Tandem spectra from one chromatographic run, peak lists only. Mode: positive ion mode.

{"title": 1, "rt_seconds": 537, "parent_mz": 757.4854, "productMz": [115.0736, 117.0877, 175.1290, 186.1197, 215.1370, 233.1707, 246.1364, 389.2415, 447.2784, 535.3364, 679.4320, 697.4415, 697.7857, 728.4835, 728.9899, 737.8128, 755.4324, 757.4858], "i": [3, 3, 2, 3, 2, 3, 2, 4, 4, 2, 2, 5, 2, 4, 4, 2, 2, 100]}

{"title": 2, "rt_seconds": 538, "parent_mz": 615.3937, "productMz": [108.0835, 133.0833, 175.1338, 177.1114, 233.1652, 313.1924, 329.2365, 330.2393, 343.2113, 389.2459, 393.2002, 447.2841, 455.2529, 477.2886, 505.3259, 567.3311, 570.3566, 615.3932], "i": [5, 4, 4, 7, 4, 7, 100, 19, 4, 5, 4, 8, 4, 4, 4, 4, 5, 34]}

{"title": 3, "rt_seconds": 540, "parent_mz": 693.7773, "productMz": [117.0882, 133.0838, 173.0750, 175.1312, 177.1113, 233.1731, 451.2422, 507.3031, 611.3561, 634.0817, 634.4186, 634.7477, 635.0840, 638.7502, 653.3931, 691.0847, 691.7537, 693.7738], "i": [5, 5, 5, 5, 4, 4, 4, 3, 3, 10, 7, 6, 3, 3, 3, 5, 3, 100]}

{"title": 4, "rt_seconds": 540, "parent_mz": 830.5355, "productMz": [103.0475, 117.0891, 157.1190, 172.0911, 215.1624, 388.2458, 389.2409, 477.2605, 505.3214, 563.3680, 670.4200, 771.4750, 775.4888, 786.1537, 801.5266, 802.0211, 825.4920, 830.5341], "i": [2, 3, 2, 2, 2, 2, 2, 2, 3, 2, 2, 2, 2, 2, 2, 2, 2, 100]}

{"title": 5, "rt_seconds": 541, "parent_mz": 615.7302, "productMz": [103.0387, 117.0908, 133.0826, 144.0770, 313.1945, 315.1833, 329.2372, 331.1982, 387.2320, 389.2428, 417.2610, 424.2475, 447.2788, 491.3183, 505.3199, 564.3882, 569.0251, 615.7268], "i": [9, 13, 7, 9, 7, 7, 21, 7, 7, 7, 7, 7, 10, 7, 7, 7, 6, 100]}

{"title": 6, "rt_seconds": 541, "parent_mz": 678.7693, "productMz": [117.0893, 133.0863, 173.0938, 179.1110, 415.2461, 446.2879, 447.2861, 619.4055, 619.7430, 620.0706, 624.4041, 654.3951, 663.4175, 665.4274, 676.0856, 676.1508, 676.4164, 678.7656], "i": [8, 4, 3, 3, 4, 3, 6, 3, 4, 6, 4, 3, 3, 3, 4, 5, 4, 100]}

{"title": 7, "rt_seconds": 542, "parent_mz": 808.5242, "productMz": [87.0455, 103.0376, 108.0840, 115.0741, 117.0889, 175.1288, 215.1411, 233.1710, 433.2453, 505.3264, 549.3238, 746.4966, 779.5129, 780.0245, 787.1820, 805.4976, 805.8391, 808.5247], "i": [2, 2, 2, 2, 4, 2, 3, 2, 2, 2, 2, 2, 2, 3, 2, 3, 2, 100]}

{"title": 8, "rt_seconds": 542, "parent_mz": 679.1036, "productMz": [117.0879, 133.0820, 313.1956, 333.1812, 417.2407, 433.2466, 479.2639, 505.8163, 563.3763, 619.4065, 619.7471, 620.0794, 624.4235, 639.3776, 658.7576, 676.0646, 676.7584, 679.1019], "i": [4, 4, 3, 2, 3, 3, 3, 3, 2, 4, 3, 3, 4, 4, 2, 3, 3, 100]}

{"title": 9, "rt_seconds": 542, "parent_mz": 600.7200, "productMz": [79.0635, 175.1351, 315.1700, 331.2061, 411.2615, 419.2170, 421.2473, 447.2845, 454.2903, 463.2751, 497.2927, 563.3734, 581.3640, 584.8695, 595.3620, 598.5609, 599.0463, 600.7201], "i": [5, 5, 5, 9, 6, 5, 5, 11, 5, 5, 6, 5, 6, 8, 5, 5, 6, 100]}

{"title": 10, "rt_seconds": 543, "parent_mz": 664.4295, "productMz": [87.0462, 99.0795, 116.0785, 117.0894, 133.0852, 166.0882, 173.0939, 305.1512, 345.1999, 389.2405, 419.2539, 440.2389, 505.3335, 609.4113, 661.3987, 661.7388, 662.0746, 664.4291], "i": [4, 3, 4, 4, 4, 3, 3, 4, 3, 3, 4, 7, 4, 3, 3, 5, 5, 100]}

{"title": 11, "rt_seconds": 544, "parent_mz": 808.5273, "productMz": [103.0357, 115.0721, 117.0887, 161.0808, 175.1332, 186.1227, 215.1377, 375.1954, 376.1934, 389.2453, 433.2345, 447.2856, 607.3591, 779.5233, 780.0300, 805.5317, 806.1746, 808.5267], "i": [2, 1, 3, 2, 3, 2, 2, 2, 1, 2, 2, 2, 2, 2, 1, 2, 2, 100]}

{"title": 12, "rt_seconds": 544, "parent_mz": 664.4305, "productMz": [117.0900, 133.0859, 166.0826, 233.1704, 405.2416, 437.2386, 469.2668, 527.3185, 593.3925, 609.4053, 609.7462, 610.0883, 620.4125, 623.3838, 661.3943, 661.7457, 662.0782, 664.4301], "i": [3, 3, 3, 3, 4, 4, 4, 3, 4, 3, 3, 3, 3, 3, 4, 3, 3, 100]}

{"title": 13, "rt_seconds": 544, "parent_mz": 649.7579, "productMz": [87.0425, 117.0906, 133.0835, 233.1709, 305.1544, 361.2088, 373.2221, 391.2279, 407.1854, 447.2921, 476.2700, 493.2872, 497.8148, 563.3657, 647.0673, 647.4553, 648.0979, 649.7539], "i": [4, 4, 5, 6, 4, 5, 5, 4, 5, 5, 5, 4, 4, 5, 4, 4, 4, 100]}

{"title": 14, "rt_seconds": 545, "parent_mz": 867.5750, "productMz": [117.0915, 151.0884, 175.1295, 177.1100, 177.1299, 233.1737, 435.2453, 549.3467, 563.3725, 622.4071, 757.1511, 783.5047, 864.0593, 864.2250, 864.5419, 864.8752, 865.5530, 867.5749], "i": [4, 3, 3, 2, 2, 3, 2, 2, 3, 2, 2, 2, 3, 4, 3, 3, 2, 100]}

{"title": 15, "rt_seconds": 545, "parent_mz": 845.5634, "productMz": [157.1196, 175.1295, 177.1140, 215.1468, 233.1745, 235.1498, 505.3314, 507.3180, 637.4042, 677.4373, 681.4282, 739.4641, 800.2003, 841.5909, 842.0392, 842.2330, 842.5758, 845.5641], "i": [2, 2, 4, 2, 2, 2, 2, 2, 2, 2, 2, 2, 2, 2, 2, 2, 2, 100]}

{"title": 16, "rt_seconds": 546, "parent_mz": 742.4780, "productMz": [117.0919, 133.0832, 144.0741, 175.1322, 255.1512, 373.2138, 437.2394, 447.2810, 462.2888, 505.3314, 550.3515, 682.7787, 683.4230, 683.4722, 710.0715, 739.7775, 740.4523, 742.4786], "i": [9, 4, 5, 4, 4, 4, 5, 4, 4, 7, 4, 4, 4, 7, 4, 5, 4, 100]}

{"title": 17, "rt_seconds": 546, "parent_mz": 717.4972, "productMz": [115.0744, 117.0907, 157.1218, 175.1330, 313.1987, 331.2103, 371.2381, 389.2470, 447.2870, 448.2928, 503.3176, 505.3304, 506.3294, 563.3742, 621.4128, 622.4191, 679.4536, 680.4551], "i": [28, 62, 25, 26, 38, 51, 33, 78, 100, 37, 23, 82, 32, 54, 44, 43, 50, 27]}

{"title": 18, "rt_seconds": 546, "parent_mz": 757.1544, "productMz": [133.0865, 151.0858, 166.0898, 482.2903, 549.3093, 570.8604, 697.4590, 697.7974, 698.1199, 698.4484, 702.1230, 703.1107, 710.4106, 754.1697, 754.4730, 754.9709, 755.4539, 757.1526], "i": [8, 7, 6, 6, 7, 5, 5, 10, 8, 6, 7, 9, 6, 6, 8, 7, 6, 100]}

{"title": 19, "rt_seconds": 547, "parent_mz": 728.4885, "productMz": [99.0778, 115.0716, 117.0909, 157.0989, 175.1308, 197.1131, 313.1945, 331.2016, 389.2474, 447.2849, 505.3272, 563.3707, 668.1118, 668.4363, 679.4579, 686.4230, 726.8012, 728.4883], "i": [1, 1, 2, 1, 1, 1, 1, 1, 2, 2, 1, 2, 1, 1, 1, 1, 1, 100]}

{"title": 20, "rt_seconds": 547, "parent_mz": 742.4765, "productMz": [99.0783, 117.0926, 133.0869, 151.0707, 239.1331, 377.1791, 377.2100, 381.2128, 389.2451, 447.2810, 683.1112, 687.4547, 688.1088, 688.4238, 739.4600, 739.8047, 740.4526, 742.4771], "i": [3, 4, 3, 3, 3, 3, 3, 3, 5, 3, 7, 3, 3, 4, 7, 3, 3, 100]}

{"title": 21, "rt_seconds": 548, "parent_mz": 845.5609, "productMz": [99.0756, 104.0776, 117.0896, 157.1167, 210.1226, 245.1559, 447.2848, 450.2806, 505.3285, 623.3753, 739.5052, 795.5485, 799.5187, 802.8133, 841.5637, 842.5575, 843.0327, 845.5595], "i": [2, 3, 5, 3, 2, 2, 5, 2, 3, 4, 2, 3, 2, 3, 2, 5, 3, 100]}

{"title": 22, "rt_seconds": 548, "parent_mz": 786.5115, "productMz": [117.0879, 175.1339, 332.1678, 389.2418, 447.2846, 505.3298, 563.3658, 621.4069, 727.1429, 727.4760, 728.1342, 732.1471, 742.1359, 742.4792, 742.8074, 757.5059, 758.0211, 786.5130], "i": [3, 2, 3, 3, 3, 3, 3, 3, 3, 2, 3, 2, 3, 5, 3, 3, 2, 100]}

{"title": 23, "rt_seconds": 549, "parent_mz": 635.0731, "productMz": [99.0775, 103.0347, 115.0740, 117.0872, 133.0860, 157.1201, 255.1512, 393.2020, 447.2772, 621.4021, 623.3848, 632.0477, 632.3868, 632.6406, 632.7157, 632.9032, 633.4240, 635.0706], "i": [4, 3, 3, 7, 5, 4, 4, 4, 6, 5, 4, 3, 9, 4, 3, 4, 4, 100]}

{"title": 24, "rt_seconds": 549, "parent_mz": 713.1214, "productMz": [115.0717, 117.0884, 133.0831, 144.0762, 177.1097, 371.2235, 389.2427, 445.2672, 447.2808, 505.3279, 556.3513, 563.3581, 621.4088, 653.4272, 653.7605, 654.0878, 711.4201, 713.1193], "i": [3, 4, 6, 2, 3, 2, 3, 4, 2, 3, 2, 3, 2, 4, 7, 3, 5, 100]}

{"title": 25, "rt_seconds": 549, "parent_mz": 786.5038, "productMz": [117.0871, 157.1181, 175.1304, 233.1758, 419.2451, 447.2867, 477.2905, 563.3624, 679.4478, 680.4518, 726.8035, 727.1301, 727.7944, 737.4624, 742.1234, 757.4924, 758.0019, 786.5051], "i": [5, 3, 4, 3, 3, 4, 3, 3, 2, 3, 2, 2, 2, 2, 4, 5, 2, 100]}

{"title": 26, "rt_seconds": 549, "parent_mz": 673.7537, "productMz": [103.0354, 117.0889, 133.0847, 317.1500, 321.1880, 395.2270, 482.3017, 537.3214, 539.2894, 541.3190, 542.3395, 563.3655, 649.4128, 649.7472, 650.0782, 654.7461, 664.4046, 673.7529], "i": [5, 5, 4, 3, 3, 3, 4, 4, 3, 4, 4, 5, 7, 5, 8, 7, 3, 100]}

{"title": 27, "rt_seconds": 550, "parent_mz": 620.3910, "productMz": [117.0868, 175.1260, 305.1475, 389.2410, 393.9583, 396.2243, 401.2444, 415.9606, 447.2758, 449.2625, 454.2700, 475.9782, 505.3190, 519.8093, 523.2924, 539.9865, 557.9980, 620.3893], "i": [4, 4, 4, 6, 3, 4, 3, 3, 3, 3, 4, 3, 5, 3, 3, 8, 3, 100]}

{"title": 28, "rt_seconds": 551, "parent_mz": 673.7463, "productMz": [103.0327, 117.0901, 144.0744, 331.1576, 343.2079, 359.2002, 396.2310, 419.2348, 504.8199, 562.3447, 620.3879, 621.3876, 649.4044, 650.0889, 654.4084, 654.7451, 655.4160, 673.7458], "i": [7, 11, 8, 7, 7, 7, 7, 7, 8, 10, 7, 10, 7, 8, 7, 7, 8, 100]}

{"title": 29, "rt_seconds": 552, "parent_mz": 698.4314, "productMz": [117.0856, 133.0793, 144.0727, 177.1048, 197.1087, 255.1457, 381.2168, 417.2453, 432.2583, 435.2452, 439.2606, 447.2572, 481.7864, 638.7365, 695.7234, 696.0831, 696.4025, 698.4307], "i": [3, 4, 2, 2, 2, 2, 2, 2, 2, 2, 2, 2, 2, 2, 3, 2, 2, 100]}

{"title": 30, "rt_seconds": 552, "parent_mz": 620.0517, "productMz": [115.0699, 117.0873, 133.0809, 175.1267, 233.1636, 313.1897, 371.2197, 389.2333, 393.9560, 447.2755, 457.9729, 505.3179, 539.9893, 557.9969, 563.3556, 564.8359, 618.3873, 620.0516], "i": [3, 5, 3, 3, 3, 3, 3, 5, 3, 3, 3, 3, 6, 4, 3, 3, 3, 100]}

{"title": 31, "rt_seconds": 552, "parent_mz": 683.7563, "productMz": [157.1167, 177.1062, 331.6800, 418.2293, 421.2310, 468.2714, 483.2920, 505.3123, 623.3787, 628.7281, 635.7330, 667.3956, 680.7315, 681.0645, 681.4091, 681.7367, 682.0604, 683.7560], "i": [3, 3, 3, 3, 3, 3, 3, 4, 3, 3, 3, 3, 5, 8, 6, 3, 3, 100]}

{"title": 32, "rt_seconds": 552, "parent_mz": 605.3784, "productMz": [117.0863, 175.1264, 319.1635, 331.1991, 357.7022, 363.1876, 389.2419, 421.2209, 432.2621, 432.7549, 435.2419, 447.2733, 487.3114, 505.3130, 595.3424, 602.6851, 603.3863, 605.3741], "i": [8, 3, 4, 3, 3, 3, 4, 4, 3, 3, 3, 3, 4, 3, 4, 4, 5, 100]}

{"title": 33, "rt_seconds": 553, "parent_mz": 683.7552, "productMz": [99.0768, 115.0704, 133.0789, 177.1053, 305.1422, 402.2289, 403.2290, 419.2412, 425.2541, 447.2673, 498.2628, 563.3523, 637.3875, 653.3758, 681.0745, 681.4060, 681.7291, 683.7549], "i": [3, 2, 3, 2, 2, 3, 2, 2, 2, 2, 2, 2, 3, 2, 2, 2, 3, 100]}

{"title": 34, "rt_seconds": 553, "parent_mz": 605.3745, "productMz": [117.0869, 177.1066, 319.1603, 331.1901, 375.1862, 389.2350, 390.2360, 421.2285, 447.2791, 467.2936, 490.2906, 503.2825, 505.3111, 548.3361, 587.3301, 600.7654, 603.3698, 605.3730], "i": [3, 2, 3, 4, 3, 3, 4, 3, 6, 3, 3, 3, 4, 3, 3, 3, 4, 100]}

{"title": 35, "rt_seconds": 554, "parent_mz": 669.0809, "productMz": [133.0793, 157.1153, 345.1971, 388.2320, 395.2265, 395.7262, 417.2461, 419.2439, 425.7534, 461.2676, 579.3491, 651.4059, 666.0500, 666.3975, 666.7321, 667.0574, 667.3792, 669.0780], "i": [3, 2, 2, 3, 2, 3, 3, 3, 2, 2, 2, 3, 5, 4, 2, 3, 2, 100]}

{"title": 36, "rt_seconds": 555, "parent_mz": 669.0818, "productMz": [115.0721, 117.0857, 144.0705, 157.1137, 163.0879, 197.1109, 233.1649, 366.2076, 367.2088, 389.2301, 391.2166, 411.2176, 521.3065, 535.3369, 563.3528, 666.0538, 666.3913, 669.0807], "i": [2, 2, 2, 2, 2, 2, 2, 2, 2, 2, 2, 2, 2, 2, 3, 2, 2, 100]}

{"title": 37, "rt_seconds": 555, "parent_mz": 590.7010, "productMz": [108.0813, 117.0854, 157.1156, 371.2260, 377.1984, 389.2329, 423.1587, 433.2597, 447.2752, 493.2808, 497.2966, 505.3165, 563.3497, 587.8480, 588.1019, 588.3593, 588.6057, 590.7009], "i": [4, 3, 3, 6, 6, 8, 3, 3, 4, 3, 6, 7, 4, 8, 13, 5, 4, 100]}

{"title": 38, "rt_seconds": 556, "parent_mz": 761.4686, "productMz": [87.0391, 117.0875, 175.1268, 349.1728, 697.4146, 702.4375, 728.4728, 739.4456, 757.4886, 757.9888, 758.4890, 758.7816, 758.9279, 758.9926, 759.0972, 759.4940, 759.7748, 761.4666], "i": [4, 3, 2, 3, 2, 3, 2, 3, 31, 100, 77, 5, 3, 39, 4, 14, 5, 74]}

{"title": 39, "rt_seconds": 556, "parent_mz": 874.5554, "productMz": [108.0841, 115.0692, 117.0875, 157.1168, 175.1328, 244.1578, 389.2350, 447.2785, 505.3128, 563.3437, 624.3622, 651.4117, 679.4287, 698.4326, 739.4595, 796.5253, 872.0573, 874.5573], "i": [2, 2, 2, 2, 3, 2, 3, 3, 2, 2, 2, 2, 2, 2, 2, 2, 2, 100]}

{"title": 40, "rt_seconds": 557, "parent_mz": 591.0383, "productMz": [139.0690, 184.8826, 255.1431, 313.1906, 319.1615, 375.2209, 389.2348, 390.2380, 447.2793, 449.2515, 453.2589, 469.2859, 505.3127, 507.2953, 587.8653, 588.1083, 589.3664, 591.0368], "i": [3, 4, 3, 3, 4, 3, 4, 3, 7, 5, 3, 3, 4, 4, 4, 4, 3, 100]}

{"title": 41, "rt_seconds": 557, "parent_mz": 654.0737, "productMz": [115.0693, 117.0849, 133.0813, 349.1695, 377.1914, 381.2207, 405.2240, 432.2549, 447.2684, 452.2675, 493.2750, 505.3182, 523.2794, 549.3416, 651.3849, 651.7284, 652.0469, 654.0729], "i": [2, 3, 3, 2, 3, 2, 3, 2, 3, 2, 2, 2, 2, 2, 2, 3, 5, 100]}

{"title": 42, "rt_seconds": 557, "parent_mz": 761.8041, "productMz": [133.0817, 144.0695, 623.3813, 702.4501, 702.7717, 707.4500, 715.0766, 757.4902, 757.8870, 757.9910, 758.3800, 758.4935, 758.9931, 759.1178, 759.4967, 759.9991, 761.8047], "i": [3, 3, 2, 3, 2, 2, 2, 9, 2, 89, 2, 100, 40, 2, 16, 4, 70]}

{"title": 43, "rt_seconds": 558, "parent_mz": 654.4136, "productMz": [87.0433, 117.0890, 133.0825, 184.8839, 389.2343, 391.2211, 393.1957, 425.2346, 439.2703, 489.3030, 505.3166, 535.3229, 549.3411, 563.3459, 621.4100, 651.3781, 651.7218, 654.4125], "i": [2, 4, 2, 2, 2, 2, 3, 3, 2, 2, 2, 2, 3, 2, 2, 3, 2, 100]}

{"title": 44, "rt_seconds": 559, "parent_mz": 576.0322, "productMz": [87.0401, 117.0863, 313.1894, 327.2113, 331.1620, 339.1831, 345.1918, 389.2344, 409.2607, 431.2572, 446.2680, 447.2804, 505.3203, 562.3480, 563.3640, 573.3832, 574.3986, 576.0314], "i": [3, 5, 4, 3, 3, 3, 4, 6, 4, 4, 4, 5, 4, 4, 7, 5, 4, 100]}

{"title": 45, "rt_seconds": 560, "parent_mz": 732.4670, "productMz": [87.0423, 117.0886, 133.0875, 157.1215, 175.1299, 349.1721, 353.1962, 360.2036, 361.2118, 393.2049, 439.2690, 541.3267, 625.3609, 697.4208, 728.9797, 729.4615, 730.4349, 732.4677], "i": [2, 2, 3, 2, 2, 2, 2, 2, 2, 2, 1, 2, 2, 2, 1, 2, 2, 100]}

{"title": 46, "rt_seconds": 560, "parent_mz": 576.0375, "productMz": [117.0889, 157.1179, 184.8860, 313.1951, 329.1895, 387.2259, 389.2508, 391.2321, 397.2178, 417.2584, 431.2462, 439.1702, 446.2542, 447.2855, 449.2565, 573.3765, 573.4485, 576.0376], "i": [19, 5, 5, 8, 7, 5, 6, 5, 5, 6, 5, 5, 5, 8, 5, 7, 5, 100]}

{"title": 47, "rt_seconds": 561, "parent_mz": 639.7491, "productMz": [99.0771, 117.0891, 157.1191, 175.1319, 313.1915, 331.2030, 389.2427, 390.2521, 405.2309, 447.2902, 461.2674, 467.8082, 505.3269, 563.3715, 621.4095, 636.9257, 637.0615, 639.7484], "i": [3, 2, 3, 2, 2, 2, 3, 2, 2, 2, 2, 2, 2, 2, 2, 4, 2, 100]}

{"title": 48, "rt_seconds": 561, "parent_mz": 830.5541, "productMz": [117.0897, 175.1305, 233.1709, 389.2516, 419.2620, 447.2903, 477.2970, 505.3217, 535.3364, 563.3671, 621.4125, 709.4656, 767.4964, 810.1893, 810.5201, 810.8583, 827.5475, 830.5543], "i": [2, 2, 1, 2, 1, 2, 1, 2, 1, 1, 2, 1, 2, 2, 2, 1, 2, 100]}

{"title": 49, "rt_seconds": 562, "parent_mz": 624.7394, "productMz": [115.0744, 117.0881, 157.1190, 175.1314, 177.1065, 305.1563, 363.1952, 375.2344, 381.2266, 403.2375, 447.2881, 519.3185, 539.9967, 622.0221, 622.3899, 622.7006, 623.0253, 624.7381], "i": [4, 3, 3, 3, 2, 2, 3, 3, 3, 2, 4, 3, 4, 30, 2, 2, 11, 100]}

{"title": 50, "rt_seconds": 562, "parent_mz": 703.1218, "productMz": [117.0893, 133.0844, 177.1079, 419.2561, 425.2524, 447.2893, 496.3284, 581.3418, 595.3589, 621.4235, 648.1039, 654.7493, 700.0936, 700.4290, 700.7653, 701.1003, 701.4049, 703.1202], "i": [3, 3, 2, 2, 2, 2, 2, 2, 2, 2, 2, 3, 4, 4, 3, 2, 4, 100]}

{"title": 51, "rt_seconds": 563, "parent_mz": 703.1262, "productMz": [117.0899, 173.0972, 177.1146, 391.2281, 395.2488, 410.2479, 463.2859, 519.3309, 527.3176, 535.3405, 537.3180, 637.4064, 656.4116, 700.0986, 700.4395, 700.7754, 701.4402, 703.1254], "i": [3, 2, 2, 2, 2, 2, 2, 2, 1, 2, 2, 2, 1, 2, 2, 2, 2, 100]}

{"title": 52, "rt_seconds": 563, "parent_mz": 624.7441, "productMz": [117.0910, 319.1708, 377.2108, 389.2514, 393.9666, 410.2499, 432.2631, 447.2942, 505.3295, 537.3154, 540.0035, 563.3751, 605.3988, 607.3900, 622.0267, 622.3885, 623.0297, 624.7415], "i": [2, 3, 2, 4, 2, 2, 2, 2, 4, 2, 3, 2, 2, 2, 23, 2, 6, 100]}

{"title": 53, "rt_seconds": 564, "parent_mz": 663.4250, "productMz": [99.0811, 103.0374, 133.0848, 175.1343, 375.2019, 389.2433, 411.2437, 445.2685, 505.3190, 527.3224, 549.3331, 639.4105, 639.7502, 640.0867, 640.7455, 644.4315, 648.8946, 663.4254], "i": [12, 7, 9, 5, 6, 9, 6, 7, 8, 8, 7, 23, 12, 7, 7, 6, 6, 100]}

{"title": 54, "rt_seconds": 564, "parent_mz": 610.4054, "productMz": [108.0880, 117.0919, 157.1208, 177.1106, 217.1241, 233.1705, 313.1999, 377.2094, 389.2483, 410.2472, 435.2585, 477.2946, 493.2867, 505.3292, 563.3646, 607.7185, 608.0442, 610.4012], "i": [4, 6, 4, 4, 3, 3, 4, 3, 6, 5, 3, 3, 4, 4, 6, 3, 5, 100]}

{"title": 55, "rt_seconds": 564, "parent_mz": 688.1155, "productMz": [117.0905, 175.1319, 319.1737, 389.2137, 391.2236, 410.2446, 418.2363, 419.2575, 446.2884, 505.3304, 593.3901, 639.4246, 639.7507, 685.4265, 685.7567, 686.0947, 686.4151, 688.1155], "i": [3, 3, 2, 2, 2, 2, 2, 2, 2, 2, 2, 3, 2, 3, 5, 3, 2, 100]}

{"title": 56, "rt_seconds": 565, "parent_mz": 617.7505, "productMz": [117.0894, 197.1153, 313.1963, 345.2051, 374.2249, 377.2117, 380.2398, 389.2472, 403.2427, 433.2305, 435.2530, 447.2885, 496.3238, 505.3309, 595.3846, 614.7225, 615.0622, 615.4012], "i": [44, 37, 40, 38, 40, 58, 51, 100, 42, 41, 34, 92, 42, 64, 43, 44, 53, 52]}

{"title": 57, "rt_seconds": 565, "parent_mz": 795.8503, "productMz": [108.0845, 117.0905, 157.1208, 233.1728, 433.2722, 447.2865, 448.2896, 491.3138, 505.3342, 549.3511, 621.4240, 679.4534, 723.4774, 736.1500, 741.8078, 793.5265, 794.0242, 795.8501], "i": [5, 7, 5, 5, 7, 7, 5, 7, 7, 6, 5, 7, 6, 6, 6, 10, 8, 100]}

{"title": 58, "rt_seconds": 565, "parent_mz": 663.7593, "productMz": [99.0790, 103.0355, 115.0758, 117.0915, 313.2001, 374.2173, 381.2300, 439.2784, 447.2852, 468.2898, 610.7368, 639.4210, 660.9238, 661.1710, 661.4348, 661.6766, 661.9319, 663.7603], "i": [8, 6, 8, 8, 6, 7, 6, 7, 10, 6, 5, 9, 6, 13, 12, 6, 13, 100]}

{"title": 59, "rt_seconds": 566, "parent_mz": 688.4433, "productMz": [99.0786, 117.0904, 133.0826, 157.1198, 177.1082, 347.2011, 375.2244, 391.2241, 393.1987, 419.2492, 433.2667, 439.2656, 493.2895, 535.3301, 549.3584, 686.0865, 686.4436, 688.4435], "i": [1, 1, 2, 1, 1, 1, 1, 1, 1, 2, 2, 1, 1, 1, 1, 1, 1, 100]}

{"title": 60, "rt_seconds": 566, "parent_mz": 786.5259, "productMz": [99.0776, 117.0886, 157.1209, 175.1294, 186.1178, 233.1721, 389.2442, 447.2823, 448.2906, 505.3229, 563.3644, 621.4103, 680.4562, 766.1606, 766.4902, 766.8233, 782.8364, 786.5261], "i": [1, 2, 1, 2, 1, 1, 2, 2, 1, 2, 2, 1, 1, 1, 2, 1, 1, 100]}

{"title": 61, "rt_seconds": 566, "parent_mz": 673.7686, "productMz": [108.0825, 117.0895, 157.1214, 313.1905, 361.2104, 377.2065, 405.2412, 417.2560, 449.2690, 468.2937, 565.3376, 670.7418, 671.0771, 671.4196, 671.7500, 671.9141, 672.1665, 673.7683], "i": [1, 3, 2, 2, 2, 2, 2, 2, 2, 2, 2, 2, 4, 2, 1, 3, 4, 100]}

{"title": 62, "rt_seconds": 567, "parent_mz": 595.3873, "productMz": [108.0847, 117.0882, 184.8861, 333.1812, 375.2365, 388.7303, 389.2415, 391.2281, 446.2792, 447.2845, 449.2576, 505.3233, 535.3274, 579.3615, 580.6150, 591.8735, 593.3698, 595.3856], "i": [4, 3, 2, 3, 3, 2, 5, 3, 2, 3, 3, 4, 2, 3, 2, 3, 3, 100]}

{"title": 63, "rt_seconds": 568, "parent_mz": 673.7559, "productMz": [115.0691, 133.0813, 157.1170, 195.1014, 333.1795, 377.2013, 410.2361, 419.2467, 425.2484, 667.4050, 670.7327, 671.0675, 671.0857, 671.4037, 671.7479, 671.9048, 672.1570, 673.7555], "i": [2, 2, 1, 1, 2, 1, 2, 2, 1, 1, 1, 1, 1, 2, 1, 4, 4, 100]}

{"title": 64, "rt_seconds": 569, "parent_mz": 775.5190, "productMz": [117.0866, 157.1160, 175.1279, 233.1681, 313.1866, 331.1995, 389.2383, 447.2772, 448.2802, 505.3165, 563.3559, 564.3585, 621.3989, 679.4362, 737.4786, 751.4651, 751.7988, 752.1356], "i": [66, 30, 60, 29, 34, 33, 77, 100, 42, 67, 78, 37, 44, 73, 26, 26, 30, 42]}

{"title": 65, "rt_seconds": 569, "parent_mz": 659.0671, "productMz": [99.0747, 108.0807, 117.0836, 133.0770, 177.1027, 197.1030, 289.1448, 347.1897, 349.1660, 389.2314, 419.2374, 451.2500, 463.2632, 475.2787, 621.3760, 651.3825, 656.3827, 659.0651], "i": [1, 1, 2, 2, 1, 1, 1, 1, 1, 1, 1, 1, 1, 1, 2, 2, 2, 100]}

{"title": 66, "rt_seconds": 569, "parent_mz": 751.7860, "productMz": [87.0399, 117.0863, 133.0791, 177.1027, 349.1633, 391.2086, 397.1830, 454.2574, 493.2730, 535.3175, 565.3262, 692.0823, 692.4316, 697.4031, 702.7457, 705.0671, 749.4305, 751.7852], "i": [3, 2, 3, 1, 2, 2, 2, 2, 1, 2, 2, 2, 1, 2, 1, 2, 2, 100]}

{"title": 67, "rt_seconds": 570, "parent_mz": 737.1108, "productMz": [99.0737, 117.0833, 133.0780, 157.1134, 177.0998, 233.1603, 374.2056, 403.2200, 432.2446, 433.2227, 476.2790, 667.3870, 677.4130, 688.7516, 697.4048, 717.7593, 734.0922, 737.1102], "i": [2, 2, 4, 2, 3, 2, 2, 2, 2, 2, 2, 2, 2, 3, 2, 3, 3, 100]}

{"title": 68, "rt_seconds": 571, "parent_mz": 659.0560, "productMz": [99.0738, 108.0785, 117.0820, 133.0779, 305.1364, 331.1848, 349.1585, 373.2063, 377.1884, 389.2225, 396.2125, 447.2580, 505.2948, 523.2726, 595.3342, 607.3557, 639.3554, 659.0557], "i": [1, 1, 3, 1, 1, 1, 1, 1, 1, 2, 1, 3, 2, 1, 1, 1, 1, 100]}

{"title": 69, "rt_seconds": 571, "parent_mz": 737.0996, "productMz": [115.0648, 151.0725, 166.0765, 175.1190, 363.1682, 396.2088, 461.2550, 469.2527, 505.2900, 521.2853, 579.3300, 688.7304, 689.0799, 717.4118, 727.4261, 734.0733, 735.0807, 737.1005], "i": [2, 1, 2, 2, 2, 1, 2, 1, 2, 1, 2, 2, 2, 1, 2, 1, 1, 100]}

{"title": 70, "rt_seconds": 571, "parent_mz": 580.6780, "productMz": [117.0835, 331.1877, 351.1940, 371.2187, 375.2082, 389.2213, 409.2314, 409.7392, 419.2290, 433.2443, 447.2562, 477.2646, 482.2825, 496.2794, 505.2942, 540.8080, 563.3316, 580.6777], "i": [6, 2, 2, 2, 2, 5, 2, 2, 3, 2, 4, 3, 2, 2, 3, 3, 3, 100]}

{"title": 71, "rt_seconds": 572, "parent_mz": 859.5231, "productMz": [115.0678, 117.0830, 157.0941, 175.1209, 177.1042, 186.1077, 389.2194, 447.2613, 477.2699, 505.2953, 536.3008, 593.3509, 737.4366, 767.4540, 814.8051, 815.1384, 856.5102, 859.5234], "i": [1, 2, 1, 2, 1, 2, 2, 2, 1, 1, 1, 1, 1, 1, 1, 1, 1, 100]}

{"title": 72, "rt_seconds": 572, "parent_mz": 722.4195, "productMz": [99.0717, 117.0819, 133.0757, 173.0832, 309.1599, 349.1536, 352.1857, 361.1863, 432.2390, 449.2408, 651.3685, 668.3778, 673.3891, 674.0513, 719.4042, 719.7306, 720.0654, 722.4183], "i": [2, 2, 1, 1, 2, 1, 2, 1, 1, 2, 2, 2, 1, 2, 2, 2, 3, 100]}

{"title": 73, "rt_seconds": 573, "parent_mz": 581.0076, "productMz": [97.0576, 117.0845, 175.1206, 331.1777, 389.2191, 395.7154, 447.2584, 453.2507, 477.2600, 487.2794, 503.7754, 509.2021, 524.2581, 535.3026, 548.2566, 552.5443, 579.3094, 581.0073], "i": [3, 2, 2, 3, 3, 3, 3, 2, 3, 2, 2, 2, 2, 2, 2, 2, 8, 100]}

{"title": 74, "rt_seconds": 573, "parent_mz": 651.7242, "productMz": [89.0535, 117.0820, 177.0970, 305.1314, 363.1697, 367.1870, 389.2184, 396.2084, 425.2260, 447.2559, 454.2489, 483.2617, 483.7644, 621.3636, 629.7004, 630.0287, 649.0345, 650.1213], "i": [46, 54, 51, 70, 100, 44, 63, 67, 70, 76, 63, 61, 51, 50, 45, 54, 67, 46]}

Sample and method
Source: Mus musculus
Mass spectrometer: maXis
Sample: material: feces; time: day of treatment: d3; treatment: pHMO in drinking water; treatment stage: Treatment; method: C18 reverse phase, positive ESI LC-MS/MS
